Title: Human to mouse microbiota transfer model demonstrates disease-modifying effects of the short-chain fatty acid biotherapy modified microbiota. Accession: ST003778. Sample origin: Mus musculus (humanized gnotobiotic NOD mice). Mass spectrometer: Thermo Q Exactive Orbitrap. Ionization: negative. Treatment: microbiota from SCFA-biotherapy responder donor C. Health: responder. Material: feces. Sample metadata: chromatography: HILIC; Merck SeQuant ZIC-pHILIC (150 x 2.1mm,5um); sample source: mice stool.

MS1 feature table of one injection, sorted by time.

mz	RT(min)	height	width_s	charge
375.291	4.84	1.5e6	11	-
476.278	4.84	1.4e6	12	-
287.223	4.84	9.0e5	8	-
338.172	4.84	6.9e5	5	-
314.108	4.86	1.1e6	14	-
605.405	4.87	1.0e6	9	-
463.306	4.87	7.4e5	5	-
449.327	4.89	1.5e6	14	-
297.041	4.89	1.0e6	13	-
458.275	4.89	8.5e5	10	-
428.176	4.89	8.0e5	5	-
457.336	4.89	7.6e5	11	-
472.351	4.90	1.1e6	12	-
255.051	4.92	1.0e6	6	-
454.285	4.92	9.7e5	12	-
535.363	4.92	9.6e5	12	-
371.243	4.92	7.6e5	7	-
377.291	4.93	9.9e5	19	-
411.159	4.93	8.8e5	8	-
357.167	4.95	3.0e6	41	-
465.323	4.95	1.5e6	8	-
365.197	4.95	1.3e6	14	-
263.059	4.95	1.2e6	15	-
374.168	4.95	1.2e6	11	-
363.238	4.95	9.7e5	12	-
341.175	4.95	9.3e5	11	-
543.242	4.95	7.9e5	11	-
528.264	4.96	2.8e6	8	-
347.244	4.96	2.6e6	9	-
257.176	4.96	2.3e6	5	-
299.186	4.96	2.0e6	7	-
293.133	4.96	1.8e6	5	-
319.131	4.96	1.8e6	4	-
446.156	4.96	1.8e6	8	-
515.122	4.96	1.6e6	20	-
314.209	4.96	1.6e6	6	-
309.146	4.96	1.5e6	7	-
539.250	4.96	1.3e6	9	-
342.101	4.96	1.3e6	7	-
422.191	4.96	1.3e6	6	-
407.782	4.96	1.2e6	8	-
355.212	4.96	1.0e6	5	-
271.130	4.96	1.0e6	15	-
279.123	4.96	9.8e5	15	-
386.164	4.96	9.8e5	9	-
426.191	4.96	8.9e5	6	-
348.158	4.96	8.7e5	15	-
379.103	4.96	7.8e5	27	-
263.628	4.98	2.9e6	5	-
289.112	4.98	2.8e6	14	-
383.209	4.98	2.4e6	10	-
317.197	4.98	2.4e6	12	-
127.076	4.98	2.4e6	5	-
183.103	4.98	2.3e6	5	-
303.099	4.98	2.2e6	7	-
408.148	4.98	2.2e6	5	-
395.182	4.98	2.2e6	5	-
315.181	4.98	2.2e6	8	-
327.181	4.98	2.0e6	5	-
592.225	4.98	2.0e6	6	-
410.194	4.98	2.0e6	6	-
266.127	4.98	1.9e6	6	-
318.151	4.98	1.9e6	6	-
363.154	4.98	1.9e6	7	-
358.141	4.98	1.9e6	8	-
325.141	4.98	1.8e6	14	-
332.117	4.98	1.8e6	7	-
276.638	4.98	1.7e6	6	-
317.115	4.98	1.7e6	11	-
389.252	4.98	1.7e6	13	-
533.262	4.98	1.7e6	5	-
815.567	4.98	1.6e6	7	-
275.187	4.98	1.6e6	5	-
503.250	4.98	1.6e6	4	-
287.056	4.98	1.4e6	22	-
272.136	4.98	1.4e6	4	-
392.181	4.98	1.4e6	16	-
319.213	4.98	1.4e6	6	-
175.098	4.98	1.4e6	12	-
237.078	4.98	1.3e6	8	-
173.119	4.98	1.3e6	5	-
378.201	4.98	1.3e6	14	-
129.092	4.98	1.3e6	16	-
360.109	4.98	1.2e6	8	-
269.139	4.98	1.2e6	12	-
179.100	4.98	1.2e6	5	-
244.606	4.98	1.2e6	5	-
504.232	4.98	1.2e6	9	-
379.150	4.98	1.2e6	7	-
277.073	4.98	1.1e6	16	-
364.186	4.98	1.0e6	14	-
202.596	4.98	9.5e5	15	-
213.113	4.98	9.2e5	9	-
185.118	4.98	9.0e5	5	-
237.113	4.98	8.9e5	8	-
389.140	4.98	8.8e5	7	-
315.158	4.98	8.4e5	10	-
269.176	4.98	8.3e5	5	-
145.087	4.98	8.2e5	9	-
285.136	4.98	7.8e5	28	-
241.119	4.98	7.5e5	23	-
280.082	4.98	7.4e5	18	-
260.093	4.98	7.0e5	7	-
280.119	4.98	6.7e5	14	-
554.282	4.99	2.8e6	6	1
157.087	4.99	2.7e6	5	-
298.141	4.99	2.7e6	12	-
326.172	4.99	2.6e6	14	-
407.176	4.99	2.3e6	9	-
401.218	4.99	2.2e6	10	1
243.160	4.99	2.1e6	7	-
278.103	4.99	2.1e6	10	-
356.183	4.99	1.9e6	7	-
202.076	4.99	1.9e6	8	-
300.193	4.99	1.9e6	9	-
289.166	4.99	1.9e6	7	-
243.124	4.99	1.8e6	8	-
323.162	4.99	1.7e6	5	-
287.187	4.99	1.7e6	7	-
227.104	4.99	1.5e6	10	-
253.145	4.99	1.5e6	7	-
381.192	4.99	1.4e6	13	-
284.113	4.99	1.4e6	7	-
435.176	4.99	1.4e6	5	-
199.098	4.99	1.3e6	10	-
187.098	4.99	1.3e6	10	-
245.140	4.99	1.3e6	7	-
263.141	4.99	1.2e6	10	-
297.133	4.99	1.1e6	7	-
337.092	4.99	1.1e6	28	-
303.182	4.99	1.1e6	10	-
347.077	4.99	1.0e6	18	-
281.115	4.99	1.0e6	9	-
360.177	4.99	9.9e5	11	-
271.192	4.99	9.8e5	7	-
269.115	4.99	9.7e5	12	-
334.177	4.99	9.5e5	5	-
321.099	4.99	9.2e5	12	-
291.181	4.99	9.2e5	6	-
242.187	4.99	8.8e5	9	-
314.124	4.99	8.6e5	13	-
297.171	4.99	8.5e5	6	-
276.089	4.99	8.3e5	14	-
195.078	4.99	8.3e5	9	-
339.178	4.99	8.2e5	9	-
348.109	4.99	7.9e5	30	-
265.145	5.01	2.4e6	9	-
487.237	5.01	2.4e6	23	-
423.176	5.01	2.2e6	11	-
248.093	5.01	2.2e6	15	-
291.109	5.01	2.0e6	6	-
211.098	5.01	1.8e6	12	-
389.191	5.01	1.7e6	8	-
201.113	5.01	1.7e6	15	-
308.114	5.01	1.5e6	14	-
268.083	5.01	1.4e6	10	-
442.197	5.01	1.4e6	3	-
261.171	5.01	1.4e6	6	-
465.236	5.01	1.4e6	6	-
357.214	5.01	1.3e6	9	-
373.188	5.01	1.1e6	5	-
378.119	5.01	1.1e6	35	-
114.056	5.01	1.1e6	9	-
429.199	5.01	1.1e6	7	-
440.150	5.01	1.0e6	6	-
215.129	5.01	1.0e6	8	-
485.222	5.01	1.0e6	8	-
258.098	5.01	9.7e5	8	-
253.120	5.01	9.2e5	14	-
312.157	5.01	8.1e5	6	-
367.150	5.02	2.9e6	8	-
254.103	5.02	2.5e6	18	-
255.124	5.02	2.4e6	11	-
371.219	5.02	2.4e6	8	-
253.108	5.02	1.8e6	16	-
185.106	5.02	1.7e6	6	-
477.199	5.02	1.3e6	18	-
200.093	5.02	1.2e6	19	-
649.271	5.02	8.1e5	5	-
345.168	5.02	8.1e5	9	-
224.093	5.04	1.7e6	29	-
299.149	5.04	1.6e6	32	-
639.156	5.04	1.6e6	30	-
294.098	5.04	1.5e6	76	-
349.202	5.04	1.4e6	15	-
291.054	5.04	1.2e6	24	-
237.124	5.04	1.1e6	30	-
212.093	5.04	8.9e5	27	-
339.108	5.04	5.8e5	21	-
115.076	5.05	2.3e6	15	-
281.067	5.05	2.0e6	7	-
252.060	5.05	1.5e6	14	-
287.150	5.05	1.4e6	43	-
316.187	5.05	1.1e6	9	-
227.093	5.05	1.1e6	39	-
426.161	5.05	1.0e6	12	-
321.147	5.05	9.7e5	30	-
158.095	5.05	9.2e5	5	-
252.088	5.05	9.1e5	24	-
309.098	5.05	8.6e5	15	-
342.168	5.05	8.3e5	9	-
180.108	5.05	8.1e5	6	-
236.092	5.05	7.8e5	7	-
337.142	5.05	7.3e5	7	-
605.405	5.05	6.7e5	48	-
226.108	5.05	6.5e5	21	-
322.129	5.05	6.5e5	9	-
339.072	5.05	6.4e5	12	-
364.104	5.05	6.2e5	21	-
138.056	5.05	5.4e5	26	-
253.071	5.07	2.2e6	77	-
279.087	5.07	1.2e6	23	-
335.126	5.07	1.2e6	15	-
304.069	5.07	1.1e6	18	-
255.052	5.07	9.9e5	15	-
283.082	5.07	8.8e5	11	-
318.099	5.07	8.7e5	15	-
241.108	5.07	6.7e5	14	-
334.094	5.07	6.2e5	22	-
351.108	5.07	4.9e5	19	-
155.071	5.07	4.9e5	13	-
352.105	5.07	4.6e5	12	-
325.093	5.08	1.5e6	19	-
220.097	5.08	8.4e5	12	-
297.041	5.08	8.4e5	49	-
259.155	5.08	7.0e5	21	-
265.072	5.08	6.8e5	24	-
380.148	5.08	6.3e5	14	-
488.240	5.08	6.0e5	18	-
331.151	5.08	5.2e5	27	-
313.092	5.08	4.9e5	5	-
311.077	5.10	1.3e6	29	-
256.082	5.10	1.2e6	25	-
355.161	5.10	1.2e6	11	-
270.098	5.10	1.2e6	25	-
307.083	5.10	1.1e6	16	-
259.130	5.10	9.2e5	24	-
350.125	5.10	8.4e5	20	-
363.181	5.10	7.3e5	20	-
399.166	5.10	5.9e5	18	-
284.078	5.10	4.6e5	30	-
215.140	5.11	8.1e5	21	-
475.370	5.11	7.2e5	55	-
208.098	5.11	3.8e5	7	-
256.065	5.13	2.6e6	24	-
293.067	5.13	2.5e6	20	-
347.136	5.13	2.4e6	23	-
247.119	5.13	2.0e6	41	-
293.151	5.13	1.5e6	29	-
257.068	5.13	1.1e6	31	-
336.108	5.13	8.4e5	25	-
491.367	5.13	3.8e5	5	-
204.070	5.13	3.3e5	9	-
303.090	5.14	1.7e6	19	-
258.143	5.14	9.3e5	15	-
303.233	5.14	4.0e5	8	-
195.030	5.16	7.5e5	62	-
209.046	5.16	5.5e5	15	-
362.125	5.16	4.8e5	18	-
395.183	5.16	3.9e5	8	-
329.249	5.16	3.1e5	5	-
208.062	5.17	1.0e6	26	-
535.363	5.17	8.1e5	60	-
159.103	5.17	6.4e5	26	-
375.156	5.17	4.7e5	8	-
207.067	5.17	3.9e5	8	-
125.061	5.17	3.8e5	15	-
267.100	5.17	3.6e5	6	-
367.102	5.19	6.2e5	28	-
389.163	5.19	4.3e5	7	-
87.009	5.19	4.0e5	5	-
341.172	5.19	3.9e5	7	-
258.080	5.19	3.3e5	13	-
131.071	5.20	1.9e6	30	-
295.082	5.20	1.6e6	69	-
192.067	5.20	8.0e5	37	-
337.141	5.20	5.4e5	12	-
180.108	5.20	4.9e5	8	-
112.977	5.20	4.2e5	20	-
649.271	5.20	4.1e5	13	-
112.998	5.20	3.9e5	10	-
359.125	5.20	3.7e5	15	-
545.128	5.22	8.2e5	18	-
324.108	5.22	7.2e5	26	-
180.067	5.22	5.4e5	33	-
230.139	5.22	5.2e5	15	-
211.081	5.22	5.1e5	25	-
376.152	5.22	5.0e5	25	-
335.077	5.22	4.6e5	35	-
616.222	5.22	4.0e5	8	-
300.108	5.22	3.9e5	64	-
249.043	5.22	3.8e5	55	-
130.087	5.22	3.2e5	8	-
375.177	5.24	1.2e6	34	-
245.114	5.24	6.3e5	32	-
262.073	5.24	4.9e5	39	-
334.130	5.24	4.0e5	6	-
312.122	5.24	3.2e5	6	-
372.215	5.24	3.2e5	19	-
209.082	5.25	1.1e6	31	-
459.375	5.25	6.5e5	49	-
271.119	5.25	5.7e5	25	-
286.093	5.25	5.6e5	40	-
237.060	5.25	5.6e5	21	-
158.095	5.25	5.4e5	16	-
252.135	5.25	5.2e5	17	-
519.367	5.25	4.5e5	27	-
365.196	5.25	3.5e5	30	-
244.083	5.27	1.8e6	32	-
322.143	5.27	6.8e5	30	-
125.900	5.27	5.9e5	45	-
302.172	5.27	5.1e5	38	-
179.070	5.27	4.9e5	20	-
283.130	5.27	4.4e5	29	-
380.182	5.27	4.1e5	9	-
143.071	5.27	4.0e5	17	-
312.157	5.27	3.9e5	11	-
262.108	5.27	3.2e5	25	-
291.087	5.27	3.0e5	9	-
245.049	5.27	2.8e5	22	-
179.035	5.28	1.6e6	44	-
250.072	5.28	1.4e6	74	-
238.072	5.28	1.4e6	45	-
186.077	5.28	1.3e6	26	-
240.088	5.28	8.4e5	39	-
315.145	5.28	7.5e5	32	-
222.077	5.28	5.6e5	24	-
279.100	5.28	5.4e5	20	-
248.059	5.28	4.4e5	36	-
343.151	5.28	4.4e5	9	-
313.093	5.28	4.3e5	55	-
96.970	5.28	4.3e5	57	-
363.146	5.28	4.2e5	15	-
263.071	5.28	3.9e5	22	-
270.110	5.28	3.9e5	20	-
536.367	5.28	3.4e5	12	-
491.366	5.28	3.3e5	53	-
384.177	5.28	3.3e5	13	-
256.119	5.30	1.6e6	78	-
210.077	5.30	1.1e6	74	-
554.140	5.30	1.1e6	28	1
260.114	5.30	7.8e5	29	-
301.057	5.30	5.1e5	32	-
288.088	5.30	4.4e5	13	-
340.157	5.30	4.1e5	12	-
181.069	5.30	3.7e5	29	-
405.049	5.31	9.5e5	36	-
377.218	5.31	7.4e5	32	-
327.120	5.31	5.5e5	17	-
193.051	5.31	5.3e5	62	-
348.166	5.31	4.9e5	31	-
280.119	5.31	4.2e5	53	-
255.099	5.31	3.7e5	15	-
563.152	5.33	5.2e5	24	-
355.102	5.33	4.0e5	25	-
289.128	5.33	3.5e5	5	-
352.104	5.33	3.4e5	5	-
376.180	5.33	3.3e5	8	-
114.069	5.34	1.8e6	20	-
230.103	5.34	4.8e5	33	-
377.196	5.34	3.5e5	11	-
236.093	5.34	3.5e5	20	-
455.352	5.34	3.4e5	11	-
323.125	5.34	3.2e5	14	-
257.103	5.34	2.8e5	5	-
284.126	5.36	1.9e6	96	-
103.040	5.36	1.4e6	59	-
277.122	5.36	1.0e6	27	-
215.104	5.36	5.9e5	30	-
329.104	5.36	5.4e5	22	-
182.028	5.36	4.5e5	25	-
225.161	5.36	4.0e5	26	-
207.066	5.36	3.8e5	56	-
199.170	5.36	3.8e5	18	-
208.098	5.36	3.5e5	12	-
275.114	5.36	3.4e5	32	-
365.087	5.36	3.4e5	8	-
150.020	5.36	2.8e5	15	-
308.077	5.37	3.9e5	52	-
247.155	5.37	3.8e5	28	-
412.153	5.37	3.5e5	11	-
327.156	5.37	3.4e5	15	-
183.030	5.37	3.3e5	10	-
292.119	5.37	3.2e5	15	-
237.088	5.37	2.8e5	11	-
123.902	5.39	8.6e5	51	-
266.067	5.39	5.4e5	27	-
216.088	5.39	3.3e5	35	-
333.191	5.39	3.3e5	22	-
283.062	5.40	4.1e5	32	-
265.120	5.40	3.9e5	21	-
273.098	5.40	3.7e5	27	-
284.113	5.40	3.0e5	5	-
243.051	5.42	4.1e5	29	-
169.098	5.42	3.5e5	37	-
329.136	5.42	2.9e5	7	-
380.099	5.43	3.3e5	53	-
283.095	5.46	3.2e5	13	-
90.971	5.46	2.9e5	20	-
380.135	5.48	3.2e5	69	-
